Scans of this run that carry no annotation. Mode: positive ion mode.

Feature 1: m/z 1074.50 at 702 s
899.633 <100%> | 1059.564 <81%> | 1061.582 <76%> | 1058.537 <75%> | 979.601 <71%> | 1054.315 <69%> | 981.596 <61%> | 980.605 <58%> | 1067.252 <54%> | 1059.041 <52%>

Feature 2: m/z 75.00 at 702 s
59.050 <100%> | 60.050 <13%> | 53.002 <11%> | 61.028 <11%> | 69.045 <10%> | 53.037 <8%> | 73.066 <7%> | 58.872 <6%> | 70.066 <5%> | 55.056 <5%>

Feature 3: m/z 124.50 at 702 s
58.065 <100%> | 118.088 <95%> | 59.050 <40%> | 65.038 <33%> | 59.074 <28%> | 122.099 <24%> | 61.028 <16%> | 55.054 <16%> | 91.053 <16%> | 109.008 <15%>

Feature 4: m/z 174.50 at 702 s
142.991 <100%> | 114.960 <87%> | 149.023 <66%> | 135.043 <56%> | 163.037 <41%> | 84.957 <38%> | 171.150 <38%> | 133.100 <35%> | 162.114 <33%> | 150.027 <33%>

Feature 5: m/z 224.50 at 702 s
205.159 <100%> | 149.023 <84%> | 220.182 <32%> | 219.172 <31%> | 159.068 <25%> | 203.145 <21%> | 165.061 <20%> | 73.064 <18%> | 206.163 <18%> | 222.118 <17%>

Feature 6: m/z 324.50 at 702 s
315.132 <100%> | 283.109 <97%> | 241.099 <82%> | 302.233 <78%> | 255.113 <58%> | 229.098 <30%> | 85.027 <28%> | 301.115 <26%> | 227.114 <25%> | 240.089 <21%>

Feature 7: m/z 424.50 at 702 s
414.301 <100%> | 415.306 <47%> | 339.269 <29%> | 321.258 <21%> | 416.308 <10%> | 340.273 <9%> | 322.264 <7%> | 215.179 <6%> | 201.164 <6%> | 161.133 <6%>

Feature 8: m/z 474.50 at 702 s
470.268 <100%> | 454.293 <73%> | 471.272 <51%> | 415.301 <41%> | 414.299 <41%> | 341.016 <35%> | 445.120 <30%> | 455.294 <29%> | 429.094 <22%> | 472.273 <16%>

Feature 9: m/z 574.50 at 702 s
470.270 <100%> | 555.260 <34%> | 551.225 <27%> | 569.299 <24%> | 454.296 <24%> | 158.913 <21%> | 571.277 <19%> | 471.273 <18%> | 414.307 <18%> | 557.247 <16%>

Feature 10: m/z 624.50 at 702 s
606.185 <100%> | 610.182 <94%> | 611.183 <47%> | 607.190 <37%> | 612.184 <35%> | 355.074 <35%> | 605.329 <34%> | 174.885 <31%> | 414.298 <30%> | 615.441 <24%>

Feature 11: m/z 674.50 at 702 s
629.223 <100%> | 665.243 <69%> | 529.215 <67%> | 461.154 <65%> | 511.198 <61%> | 333.144 <51%> | 630.222 <50%> | 667.325 <50%> | 647.238 <49%> | 479.164 <45%>

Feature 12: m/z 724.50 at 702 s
721.212 <100%> | 722.219 <50%> | 515.106 <37%> | 705.245 <30%> | 711.354 <21%> | 311.018 <20%> | 517.113 <16%> | 720.086 <13%> | 713.289 <12%> | 708.338 <12%>

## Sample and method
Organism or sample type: Homo sapiens
MS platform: TripleTOF 5600+
Run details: material: serum; clinical group: NASH with hepatocellular carcinoma; method: SWATH positive mode
Data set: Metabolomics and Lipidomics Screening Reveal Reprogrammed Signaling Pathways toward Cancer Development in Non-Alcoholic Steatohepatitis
